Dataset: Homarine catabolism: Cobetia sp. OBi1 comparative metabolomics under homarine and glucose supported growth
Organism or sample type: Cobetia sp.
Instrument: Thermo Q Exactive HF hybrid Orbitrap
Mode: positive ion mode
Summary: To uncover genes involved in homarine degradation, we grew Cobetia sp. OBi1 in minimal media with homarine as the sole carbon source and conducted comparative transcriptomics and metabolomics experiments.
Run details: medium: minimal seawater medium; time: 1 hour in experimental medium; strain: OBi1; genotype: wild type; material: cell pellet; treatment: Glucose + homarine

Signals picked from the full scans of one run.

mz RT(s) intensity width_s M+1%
269.035 390 7.7e4 104 -
110.035 390 2.5e4 25 -
116.127 390 2.4e4 71 -
150.027 390 1.4e4 54 -
384.404 390 1.0e4 8 -
175.002 391 3.7e4 20 -
163.076 391 1.6e4 53 -
142.086 391 1.3e4 7 -
468.390 391 1.1e4 8 -
239.149 391 1.1e4 15 -
117.111 391 9.8e3 12 -
371.327 391 9.7e3 10 -
241.155 392 3.8e4 161 -
128.954 392 3.5e4 67 -
330.264 392 1.1e4 13 -
312.911 392 9.7e3 14 -
93.045 393 2.7e4 55 -
202.217 393 1.6e4 67 -
190.958 393 1.4e4 46 -
336.327 393 1.2e4 14 -
121.101 393 1.2e4 23 -
473.266 393 9.2e3 8 -
211.108 393 9.2e3 9 -
112.076 394 8.0e4 121 -
364.137 394 2.0e4 20 -
138.175 394 1.9e4 15 -
227.260 394 1.5e4 10 -
229.200 394 1.4e4 35 -
145.097 394 1.2e4 6 -
436.343 394 1.1e4 21 -
365.146 395 1.7e4 22 -
288.254 395 1.7e4 26 -
68.050 395 1.5e4 10 -
291.273 395 1.0e4 12 -
316.285 396 1.0e4 27 -
315.159 396 8.9e3 7 -
78.035 397 2.3e4 8 -
107.046 397 1.3e4 24 -
139.087 397 1.0e4 13 -
256.176 397 9.4e3 11 -
